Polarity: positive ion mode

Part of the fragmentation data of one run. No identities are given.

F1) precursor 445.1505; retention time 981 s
	133.0845=27
	140.0664=32
	149.0234=87
	151.0976=38
	173.0802=34
	189.0844=33
	232.1825=25
	322.0981=34
	327.0579=29
	332.7847=27
	347.3183=100
	359.0216=45
	392.3310=27
	443.0533=50

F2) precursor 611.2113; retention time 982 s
	167.0563=30
	239.0941=100
	240.1075=28
	268.9826=31
	285.0120=39
	286.0078=60
	287.0078=23
	299.0641=98
	300.0655=24
	325.1398=23
	355.0713=89
	356.0718=23
	415.2457=22
	579.0976=32

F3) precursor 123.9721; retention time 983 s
	95.0593=55
	100.9537=21
	104.9422=11
	107.0699=22
	121.0618=23
	121.9674=45
	122.0963=100

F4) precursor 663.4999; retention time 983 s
	175.1322=28
	284.7016=25
	313.2921=29
	314.2786=21
	383.1366=35
	383.1471=32
	439.2051=75
	439.2281=27
	467.3647=30
	495.2625=100
	495.2979=22
	495.3124=17
	496.2854=21
	607.3661=23

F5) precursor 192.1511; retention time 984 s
	81.0694=14
	90.9026=16
	91.0238=15
	91.0551=23
	103.0532=15
	105.0686=69
	107.0521=100
	118.0389=14
	123.0557=15
	133.0650=98
	133.9583=15
	135.0424=89
	135.0911=14
	147.0690=17

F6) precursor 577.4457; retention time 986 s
	87.0463=36
	99.0799=42
	157.1199=100
	189.1497=29
	203.1255=77
	215.1545=38
	221.1369=37
	233.1714=37
	261.1750=60
	273.2134=40
	279.1796=81
	284.7098=68
	326.3248=38
	435.3018=35

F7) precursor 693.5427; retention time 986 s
	87.0429=100
	99.0827=19
	117.0846=22
	117.0931=20
	157.1258=36
	175.1324=57
	284.7069=40
	285.2198=17
	323.2200=17
	337.2230=22
	352.2513=24
	357.1478=23
	454.2957=22
	493.3372=20

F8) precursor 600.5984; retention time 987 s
	254.2937=22
	264.2664=29
	265.2522=28
	282.2776=100
	283.2779=26
	292.3166=19
	300.1995=20
	300.2972=32
	301.2918=23
	358.1473=27
	417.2268=24
	539.0109=23
	582.5486=68
	598.3922=20

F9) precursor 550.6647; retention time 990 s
	148.9612=19
	194.1467=20
	235.0440=28
	246.1487=17
	255.0664=17
	296.3266=31
	298.3367=43
	298.3494=100
	299.3550=53
	372.1545=17
	382.0685=19
	473.3397=17
	548.6144=31
	550.6665=84

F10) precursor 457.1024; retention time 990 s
	121.0584=26
	147.1117=27
	226.8685=36
	228.2247=27
	233.0956=51
	241.0430=27
	245.1866=25
	345.2168=37
	346.2335=33
	357.1555=52
	358.1520=56
	373.1205=100
	386.2480=39
	415.1053=26

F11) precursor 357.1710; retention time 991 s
	93.0696=10
	131.1051=9
	149.0967=17
	210.1940=11
	255.0738=10
	284.2408=11
	308.9488=13
	327.0471=18
	341.0681=11
	347.8156=11
	353.3015=11
	355.1018=10
	355.1496=100
	357.1761=59

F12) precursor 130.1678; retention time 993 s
	83.0600=81
	84.0431=22
	84.0543=19
	84.1048=12
	102.9616=28
	110.0798=19
	120.9506=31
	121.9641=100

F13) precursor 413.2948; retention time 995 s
	95.0852=8
	227.1453=9
	271.1571=12
	301.1404=100
	302.1444=25
	319.1527=6
	357.1458=28
	358.1492=6
	373.1191=10
	396.1224=10
	397.1364=8
	411.2137=7
	411.2409=9
	411.3242=33

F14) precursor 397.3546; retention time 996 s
	97.0123=7
	117.0680=8
	144.0916=7
	168.0799=8
	204.9538=7
	209.1854=8
	303.1797=35
	353.3964=12
	355.1598=20
	357.1488=100
	358.1429=17
	359.1432=16
	375.1698=17
	395.3196=17

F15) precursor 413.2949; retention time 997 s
	151.1232=5
	171.0000=5
	189.0168=11
	271.1557=14
	301.1429=100
	302.1282=6
	302.1448=18
	357.1345=16
	357.1584=10
	395.3325=6
	396.1120=6
	411.3245=12
	411.3700=6
	411.3835=10

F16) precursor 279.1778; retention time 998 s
	95.0063=10
	113.0191=4
	125.0472=4
	149.0223=100
	149.0453=5
	150.0256=9
	167.0385=7
	171.0351=7
	174.0543=5
	183.0362=12
	183.0623=6
	201.0461=15
	202.0450=5
	219.0556=32

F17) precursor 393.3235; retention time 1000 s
	113.1322=4
	117.0916=3
	121.0288=4
	127.1473=4
	141.1664=2
	149.0233=100
	150.0266=11
	167.0337=13
	168.0358=2
	183.2127=6
	193.1466=2
	281.1713=3
	299.2981=2
	375.3472=3

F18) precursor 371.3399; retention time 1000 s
	83.0486=20
	101.0588=43
	111.0493=24
	112.9003=12
	129.0542=93
	130.0580=11
	131.0526=9
	147.0650=100
	163.1119=10
	227.1251=15
	369.2966=11
	369.3812=13
	369.4231=32
	369.4387=15

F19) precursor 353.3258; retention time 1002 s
	89.0654=31
	103.0754=100
	109.0687=13
	133.0845=17
	142.9307=17
	151.0969=18
	189.0886=21
	195.1248=15
	221.0936=14
	233.2240=13
	294.0855=16
	308.8573=17
	310.1176=18
	335.3027=14

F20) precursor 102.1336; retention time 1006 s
	77.8505=10
	81.7587=10
	85.9157=10
	98.4165=12
	100.0773=100

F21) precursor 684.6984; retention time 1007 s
	252.2699=20
	264.2686=51
	270.2758=13
	282.2794=100
	292.2998=34
	292.3298=15
	300.2949=38
	310.3115=59
	311.3149=13
	328.3156=24
	666.6432=70
	666.6913=14
	667.6485=26
	684.6992=24

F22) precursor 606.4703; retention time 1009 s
	87.0444=44
	108.0859=14
	149.0450=15
	175.1319=41
	175.1355=34
	233.1770=14
	239.0948=24
	284.7163=14
	285.0047=15
	299.0641=26
	355.0710=100
	357.1483=23
	418.9976=14
	435.2900=15

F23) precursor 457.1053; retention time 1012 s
	123.9400=64
	174.0260=28
	315.1793=61
	357.1490=100
	357.1655=40
	373.1204=83
	374.1227=28
	375.1075=36
	375.1598=27
	389.1114=27
	396.1273=31
	421.1561=30
	443.2843=36
	455.3829=27

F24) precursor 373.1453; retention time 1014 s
	89.0578=21
	107.0726=97
	108.0813=17
	125.0841=25
	129.0641=17
	187.0250=41
	275.2570=100
	275.2758=24
	276.2658=21
	320.2983=17
	371.1422=33
	371.1593=96
	371.2231=40
	371.4225=18

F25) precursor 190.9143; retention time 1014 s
	77.0404=7
	79.0528=7
	89.0389=17
	102.0456=3
	103.0535=23
	105.0696=78
	105.0792=12
	106.0648=3
	118.0397=3
	122.0374=9
	133.0653=100
	133.0950=3
	134.0673=7
	135.0416=3

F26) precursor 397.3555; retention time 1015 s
	85.0326=18
	95.0471=19
	135.0039=16
	155.0686=18
	158.9639=42
	175.9904=20
	196.1269=17
	295.2258=27
	297.2393=40
	298.2438=42
	357.1472=100
	357.2660=17
	395.2381=17
	395.3118=24

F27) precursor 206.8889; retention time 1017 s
	78.0465=12
	91.0535=31
	103.0575=26
	107.0454=21
	107.0747=9
	112.9801=9
	121.0584=10
	129.9944=9
	140.0661=21
	149.0597=100
	149.0920=10
	163.1334=10
	172.0967=10
	175.1202=10

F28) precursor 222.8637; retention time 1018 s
	77.0380=3
	79.0546=8
	91.0539=51
	92.0604=6
	93.0694=56
	95.0488=3
	103.0529=8
	119.0484=16
	120.0546=3
	121.0645=42
	135.0456=5
	165.0549=100
	166.0566=6
	178.1243=4

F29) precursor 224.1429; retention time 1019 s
	91.0542=38
	93.0704=43
	115.9643=9
	116.9721=16
	119.0485=8
	121.0641=52
	132.9651=25
	148.9616=19
	155.9770=10
	161.9702=12
	165.0555=100
	177.9560=10
	179.9793=14
	184.9863=10

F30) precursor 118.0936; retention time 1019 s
	75.9284=23
	76.9325=86
	77.9438=23
	83.9323=23
	84.9385=33
	92.9500=21
	94.9435=39
	97.0093=48
	105.0385=100
	112.9648=57
	113.0468=24
	114.0435=25
	115.0527=29
	115.9633=29

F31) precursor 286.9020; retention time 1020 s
	214.8896=39
	222.9406=50
	224.9018=38
	238.9276=38
	243.8907=100
	244.8920=74
	252.9032=50
	261.8953=74
	262.8872=38
	263.8858=48
	279.8952=51
	280.9329=37
	281.9013=49
	283.8919=85

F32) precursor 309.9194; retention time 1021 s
	148.9630=41
	218.8685=46
	228.8692=48
	228.8767=34
	236.8749=58
	250.8953=38
	258.8626=49
	262.8754=52
	276.8787=59
	286.8683=42
	286.8855=100
	286.9068=48
	286.9209=48
	288.8808=79

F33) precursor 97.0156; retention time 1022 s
	72.9345=23
	87.0046=100
	87.0817=12
	90.9458=41
	91.0617=13
	95.0113=27

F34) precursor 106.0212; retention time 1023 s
	95.0143=100
	101.9420=71

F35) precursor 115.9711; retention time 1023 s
	72.9371=64
	72.9431=75
	74.9352=30
	76.9334=31
	84.9366=43
	90.9478=24
	92.9485=40
	102.9482=81
	105.0387=100
	108.9584=54
	109.0159=55

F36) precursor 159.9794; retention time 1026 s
	85.9654=26
	102.9467=72
	113.9641=51
	116.9729=83
	118.9432=44
	131.9761=97
	133.9769=30
	136.9547=90
	148.9628=100
	148.9895=41
	149.9737=42
	149.9857=94
	150.9520=46
	150.9606=33

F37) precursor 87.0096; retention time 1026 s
	71.1080=23
	72.9384=100
	76.4227=35

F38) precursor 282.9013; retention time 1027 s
	143.9715=21
	186.9497=16
	208.8911=29
	224.8744=23
	226.8948=100
	236.8782=43
	236.8926=40
	249.9108=39
	250.9055=39
	254.8890=43
	255.0151=17
	259.8833=25
	259.8981=34
	275.8882=19

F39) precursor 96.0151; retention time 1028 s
	72.9397=49
	73.0404=15
	85.0312=10
	87.0030=100

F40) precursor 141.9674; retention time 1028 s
	83.9309=16
	101.9374=19
	101.9482=19
	102.9458=43
	106.0128=20
	106.9440=23
	116.9712=62
	116.9835=19
	118.9405=33
	118.9655=18
	119.9494=29
	126.9752=18
	131.9531=17
	131.9753=100

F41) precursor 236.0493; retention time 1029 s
	102.9456=21
	125.0005=38
	130.9868=19
	136.9548=22
	148.9995=22
	155.9756=20
	158.9750=31
	176.9837=100
	177.9878=30
	179.0037=24
	193.0302=29
	193.9889=20
	194.9913=17
	215.9020=18

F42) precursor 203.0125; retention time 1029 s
	124.9503=45
	131.9731=46
	133.9524=40
	136.9527=100
	141.9589=80
	146.9621=38
	149.9855=42
	154.9905=42
	159.9678=88
	176.9895=40
	177.9862=38
	178.9807=58
	179.0006=44
	179.0103=35

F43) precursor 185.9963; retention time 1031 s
	90.9464=13
	113.9663=17
	115.9625=26
	116.9713=100
	131.9710=38
	131.9848=16
	132.9682=46
	133.9732=22
	134.9604=27
	136.9514=13
	148.9612=45
	150.9823=19
	159.9676=21
	161.9742=22

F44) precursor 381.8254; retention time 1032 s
	198.8986=60
	208.8822=40
	215.9020=42
	226.8927=84
	254.9028=100
	266.9194=58
	280.8673=43
	294.8788=51
	296.9344=68
	301.8269=40
	319.8531=41
	323.8560=41
	336.8057=38
	354.8153=56

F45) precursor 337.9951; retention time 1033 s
	180.8901=24
	198.9027=24
	215.8835=24
	216.8684=28
	226.8852=36
	226.9211=29
	236.8768=36
	254.8938=54
	269.8757=22
	272.8517=100
	273.8533=20
	274.8496=44
	295.8755=22
	295.9207=29

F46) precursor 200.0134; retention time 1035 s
	113.9644=55
	130.9656=22
	130.9783=29
	131.9739=93
	132.9932=27
	133.9896=22
	141.9568=25
	148.9779=37
	148.9917=27
	149.9848=22
	159.9721=100
	176.9843=24
	177.9805=74
	194.9960=20

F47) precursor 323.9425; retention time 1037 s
	180.8849=42
	198.8981=49
	213.8865=42
	214.8946=45
	215.9009=100
	226.8975=77
	239.9259=71
	252.8714=58
	258.8839=56
	265.8798=46
	282.8846=58
	282.8937=43
	282.9040=50
	293.8962=61

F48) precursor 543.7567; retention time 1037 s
	226.8917=60
	305.8369=43
	317.8091=50
	319.8206=37
	329.8794=39
	330.8170=43
	336.8034=100
	365.8236=37
	391.7894=43
	403.2674=36
	415.8094=46
	417.7966=37
	515.7452=40
	525.7310=41

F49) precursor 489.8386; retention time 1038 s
	208.8835=84
	226.8936=98
	254.8973=72
	282.8897=78
	285.8189=73
	306.8176=100
	309.8340=75
	330.8086=76
	331.8089=94
	344.8301=73
	353.8180=67
	355.8064=64
	410.8000=75
	471.7976=69

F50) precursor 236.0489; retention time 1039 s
	125.0046=8
	135.9435=17
	136.9471=8
	148.9889=9
	153.9556=17
	154.9543=7
	158.9705=15
	162.9756=13
	163.9780=8
	174.9891=10
	176.9852=100
	177.0121=10
	194.9959=35
	219.0307=10

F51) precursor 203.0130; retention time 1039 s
	84.9611=24
	88.9322=18
	100.9669=35
	113.9626=100
	116.9721=21
	131.9742=65
	131.9834=20
	132.9733=22
	132.9914=43
	136.9519=26
	144.9532=17
	151.0106=17
	154.9638=18
	176.9872=48

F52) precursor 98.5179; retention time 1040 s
	72.9371=31
	87.0146=23
	96.0097=100

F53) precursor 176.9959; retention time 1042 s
	90.9464=16
	100.9814=15
	108.9456=16
	119.0490=18
	120.9506=21
	125.0044=17
	131.9760=18
	132.9944=25
	135.0591=15
	137.0321=26
	137.0429=100
	148.9930=16
	149.9981=20
	159.9716=18

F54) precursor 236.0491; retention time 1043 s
	88.9675=9
	102.9483=9
	118.9452=9
	125.0007=16
	125.0102=14
	132.9928=23
	135.9661=18
	136.9526=12
	148.9903=12
	153.9565=10
	176.9857=100
	177.9818=10
	177.9917=17
	193.0220=9

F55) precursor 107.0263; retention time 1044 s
	72.9345=47
	81.0570=53
	88.9314=100
	89.9389=63
	89.9651=30
	90.9478=70
	99.9487=63
	105.0379=63

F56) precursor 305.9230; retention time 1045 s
	168.9981=12
	180.8899=23
	213.8877=16
	215.8985=47
	215.9335=20
	216.9208=16
	226.8943=100
	235.9062=12
	252.9317=15
	253.8796=87
	253.9168=18
	254.8901=25
	255.8862=14
	282.8861=13

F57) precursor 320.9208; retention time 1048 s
	180.8888=25
	197.8891=30
	198.9007=22
	208.8816=20
	213.9062=13
	215.8875=12
	215.9028=39
	224.9008=16
	226.8934=100
	226.9107=15
	252.8936=13
	254.8892=61
	256.8890=27
	280.8720=13

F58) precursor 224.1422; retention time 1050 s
	91.0534=37
	93.0686=28
	101.0645=10
	120.0600=16
	121.0645=32
	122.0381=12
	132.9620=11
	135.0644=9
	154.1132=9
	159.9710=14
	162.9341=9
	165.0559=100
	166.0552=24
	167.0020=10

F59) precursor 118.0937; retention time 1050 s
	72.9384=11
	89.9288=10
	90.9040=11
	93.0002=11
	99.9472=11
	105.0457=16
	107.0192=12
	108.0193=12
	110.0204=11
	110.8521=4
	111.9816=9
	113.9651=56
	118.0903=100

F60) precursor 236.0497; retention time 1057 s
	114.9838=12
	132.9907=23
	135.9443=17
	136.9523=15
	148.9893=18
	153.0017=16
	153.9579=22
	175.9934=11
	176.9832=100
	177.9885=22
	178.9777=17
	193.0307=32
	194.9922=22
	212.9239=12

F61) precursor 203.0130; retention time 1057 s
	72.9371=34
	90.9469=23
	113.9627=22
	131.9734=100
	131.9883=33
	134.9737=20
	136.9572=28
	148.9725=26
	148.9911=47
	150.9961=19
	152.9892=17
	159.9678=50
	165.0366=23
	195.0009=21

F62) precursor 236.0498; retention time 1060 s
	106.9812=15
	125.0006=26
	134.9588=19
	136.9538=24
	148.9882=22
	153.9565=16
	154.9659=19
	158.9730=24
	162.9652=28
	162.9679=23
	166.9862=16
	176.9827=100
	193.0166=18
	194.9922=30

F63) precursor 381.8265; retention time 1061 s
	213.9101=25
	215.9030=93
	225.8848=30
	226.8926=100
	254.8775=60
	263.8656=31
	280.0342=27
	281.8714=24
	293.8963=27
	295.9155=27
	296.9434=45
	298.9040=28
	302.8207=53
	334.8674=32

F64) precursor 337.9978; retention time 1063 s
	198.8893=30
	215.9027=38
	221.9116=31
	226.8945=88
	236.8793=37
	249.9084=30
	253.8804=70
	254.8873=100
	272.8515=35
	276.8758=35
	280.9047=34
	293.9065=31
	294.8868=31
	295.9242=38

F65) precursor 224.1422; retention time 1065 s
	91.0536=73
	92.0590=14
	93.0698=42
	93.0829=7
	108.9568=8
	119.0486=19
	121.0622=25
	122.0672=14
	122.0698=11
	163.9674=8
	165.0564=100
	165.0753=16
	166.0606=18
	187.9671=12

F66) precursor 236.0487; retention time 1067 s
	89.9665=10
	90.9462=15
	132.9973=26
	135.9690=15
	158.9717=18
	175.0199=13
	176.9848=100
	177.9863=13
	179.0027=16
	193.0243=13
	194.9953=28
	195.9984=11
	197.0112=14
	200.0005=17

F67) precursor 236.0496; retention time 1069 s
	90.9478=17
	105.9717=18
	125.0027=56
	132.9924=22
	134.9830=16
	148.9912=13
	153.9594=22
	154.9612=13
	158.9734=34
	158.9825=17
	176.9855=100
	193.0286=17
	194.9949=31
	195.0095=16

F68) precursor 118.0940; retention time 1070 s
	82.9381=37
	87.0039=100
	96.0347=46
	105.0379=40
	108.9600=37
	113.9627=75
	113.9781=34

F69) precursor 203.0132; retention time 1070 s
	106.9924=24
	113.9648=41
	114.9641=38
	118.9404=41
	120.9557=25
	129.9561=22
	132.9601=37
	134.0027=36
	136.9537=100
	136.9576=86
	162.9732=32
	176.9825=39
	177.9810=65
	201.1344=25

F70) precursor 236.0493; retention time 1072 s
	90.9473=11
	90.9785=8
	113.0550=8
	117.9568=10
	118.0889=9
	130.9818=17
	131.9790=14
	153.9547=11
	158.9717=16
	163.9733=8
	176.9853=100
	177.0129=11
	194.9914=12
	203.0058=8

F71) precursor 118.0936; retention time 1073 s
	90.9464=40
	96.0090=92
	102.9492=36
	105.0395=52
	106.0145=100
	107.8698=10
	107.9588=44
	110.9866=56
	111.9865=38
	113.9471=19
	113.9912=33

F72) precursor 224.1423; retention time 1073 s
	91.0537=81
	93.0693=100
	100.9645=11
	102.0472=18
	103.0300=12
	103.0533=23
	121.0635=55
	122.0689=49
	139.0212=11
	148.9837=11
	165.0547=90
	166.0571=15
	166.0685=11
	222.1101=11

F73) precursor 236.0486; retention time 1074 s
	78.9988=23
	117.9575=32
	118.9431=57
	125.0022=68
	132.9914=38
	135.9697=37
	136.9542=33
	152.9978=34
	153.9526=47
	176.9741=32
	176.9875=100
	176.9992=33
	193.0272=52
	200.0053=29

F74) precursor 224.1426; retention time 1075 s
	83.0413=10
	91.0539=14
	91.0568=25
	91.0637=29
	93.0698=64
	101.0676=11
	119.0494=16
	121.0662=58
	121.0803=17
	130.9669=16
	149.0227=21
	163.0396=11
	165.0543=100
	169.0658=10

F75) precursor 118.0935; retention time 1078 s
	86.8805=68
	87.0046=55
	97.0365=23
	99.0143=62
	99.9457=45
	105.0191=52
	111.9849=100
	115.0659=37

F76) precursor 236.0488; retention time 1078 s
	97.0138=12
	120.9591=12
	125.0644=11
	130.9821=27
	135.9672=17
	152.9960=18
	153.9669=12
	172.0057=19
	175.0173=25
	176.9833=100
	178.9720=12
	190.9986=12
	193.0247=29
	195.9973=14

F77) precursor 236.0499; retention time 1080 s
	78.9948=12
	127.0046=12
	135.9438=16
	136.9533=22
	148.0164=23
	153.9536=23
	153.9731=17
	158.9877=13
	175.9722=13
	176.9837=100
	176.9946=62
	178.9992=18
	193.0287=26
	194.9966=29

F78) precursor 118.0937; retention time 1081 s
	103.0688=64
	105.0379=100
	113.9651=64

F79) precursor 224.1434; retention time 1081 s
	77.0369=11
	79.0574=11
	91.0518=66
	92.0622=11
	93.0692=64
	93.0947=23
	119.0507=22
	121.0517=13
	121.0658=68
	139.0754=11
	155.9755=11
	165.0547=100
	166.0608=20
	167.0634=12

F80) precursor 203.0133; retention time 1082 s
	84.9589=37
	84.9612=64
	84.9640=44
	89.9651=25
	102.9492=41
	106.9441=44
	115.9675=23
	131.9742=100
	134.9844=28
	136.9558=42
	154.9658=23
	159.9685=55
	162.9693=25
	191.0176=24

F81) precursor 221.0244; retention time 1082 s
	90.9471=30
	114.9822=19
	118.9430=39
	132.9952=18
	135.9437=17
	136.9535=100
	148.9905=14
	153.9556=93
	153.9719=17
	154.9648=32
	159.9742=34
	162.9679=31
	163.9890=14
	170.9381=13

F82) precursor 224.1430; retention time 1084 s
	91.0554=48
	91.0670=18
	92.0554=23
	93.0701=79
	93.0778=18
	102.0450=18
	103.0564=10
	119.0536=18
	121.0645=100
	134.0186=11
	165.0536=92
	183.9707=10
	210.9272=10
	211.0117=10

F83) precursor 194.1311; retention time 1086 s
	73.0680=5
	91.0545=24
	107.0510=17
	107.9668=19
	119.9477=13
	125.0045=28
	133.0280=17
	133.0651=22
	134.9738=18
	135.0415=100
	135.0642=47
	141.9698=24
	158.0645=21
	189.0067=24

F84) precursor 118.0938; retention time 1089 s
	94.1197=26
	104.0612=74
	105.0395=97
	106.0161=100
	106.9401=89
	110.0044=94
	111.9687=20
	111.9800=60
	111.9898=26
	115.0511=94

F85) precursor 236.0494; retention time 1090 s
	97.0097=14
	125.0017=24
	132.9955=13
	136.9462=14
	136.9556=13
	158.9723=13
	162.9713=12
	167.0357=12
	176.9848=100
	176.9995=37
	193.0299=33
	194.9978=14
	195.0431=18
	216.9141=12

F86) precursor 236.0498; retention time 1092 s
	97.0048=16
	125.0037=68
	125.0117=23
	136.9543=18
	136.9668=23
	152.9959=23
	158.9723=18
	162.9657=21
	169.9827=16
	175.0175=22
	176.9848=100
	177.9951=20
	193.0296=68
	194.9933=46

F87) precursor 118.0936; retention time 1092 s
	90.9479=84
	93.9163=19
	95.0144=94
	96.0348=100
	108.9569=81
	112.0773=23

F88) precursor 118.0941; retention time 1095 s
	72.9372=57
	86.9747=23
	102.1369=16
	105.0364=100
	111.9752=59
	112.0449=73
	113.9667=59

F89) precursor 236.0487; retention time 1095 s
	106.9964=12
	125.0028=27
	135.9484=11
	135.9700=13
	148.0182=12
	148.9893=24
	152.9970=20
	153.9582=18
	165.0893=10
	176.9842=100
	177.9853=11
	191.0000=10
	193.0247=18
	194.9936=17

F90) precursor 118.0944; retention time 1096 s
	71.9314=33
	80.9441=44
	99.9473=42
	111.9849=63
	113.9626=100

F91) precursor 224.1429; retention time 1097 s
	91.0535=54
	91.0706=16
	93.0696=25
	107.0494=10
	119.0474=15
	121.0631=35
	121.0753=11
	149.0223=13
	155.0725=11
	165.0545=100
	169.1176=13
	176.1327=11
	179.9553=12
	224.1453=11
